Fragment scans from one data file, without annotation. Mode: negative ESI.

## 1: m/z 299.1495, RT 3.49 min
m/e;Height
51.8012;367
106.3802;386
121.6142;381
135.0434;385
217.4122;404
217.4346;999
223.7877;427

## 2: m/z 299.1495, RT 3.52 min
m/e;Height
54.0879;754
59.4774;938
73.7829;829
74.3342;865
93.4836;847
270.8853;999
273.1897;867

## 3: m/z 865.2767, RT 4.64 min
m/e;Height
72.9917;88
85.0281;290
89.0230;999
93.0331;92
100.9865;216
117.0180;161
123.0435;96
133.0288;80
163.0022;165
175.0027;338
176.0110;64
188.0103;79
217.0501;109
253.0492;172
255.0292;93
265.0504;106
267.0295;143
268.0380;92
269.0453;190
279.0305;68
281.0451;564
295.0976;69
297.0397;382
308.0327;98
309.0405;345
323.0916;194
351.0872;80
352.0948;137

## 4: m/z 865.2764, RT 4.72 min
m/e;Height
72.9917;81
85.0281;309
89.0230;999
93.0332;55
100.9866;214
116.0111;57
117.0179;181
123.0440;82
133.0282;55
163.0025;218
175.0020;320
188.0102;74
217.0497;109
237.0547;54
253.0505;208
255.0289;60
265.0497;96
267.0293;81
269.0457;95
279.0291;57
281.0455;663
295.0968;99
297.0396;373
309.0408;314
309.0762;48
323.0919;211
352.0963;152
518.8049;46

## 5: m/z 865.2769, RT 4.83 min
m/e;Height
89.0229;999
117.0178;509
208.9692;224
216.9496;933
352.0933;349
367.1169;498

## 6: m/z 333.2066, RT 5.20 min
m/e;Height
333.1094;10
333.2065;999

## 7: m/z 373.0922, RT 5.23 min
m/e;Height
137.0233;345
143.8610;229
151.0388;999
220.7716;401
244.0760;435

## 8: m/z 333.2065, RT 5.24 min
m/e;Height
333.0831;7
333.2065;999
333.2818;7
333.3015;11

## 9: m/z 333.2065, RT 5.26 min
m/e;Height
333.0863;7
333.1096;6
333.2065;999
333.2814;7
333.3006;10

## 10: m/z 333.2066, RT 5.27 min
m/e;Height
289.2168;19
333.2065;999

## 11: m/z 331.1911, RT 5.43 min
m/e;Height
56.9868;194
220.7638;299
220.7858;296
239.1794;466
241.1870;999
285.9020;212

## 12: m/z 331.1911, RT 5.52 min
m/e;Height
95.0791;576
101.9723;551
109.8769;535
110.0938;542
220.7725;689
239.1805;957
241.1864;999
287.1152;669
292.2535;750
316.1225;600
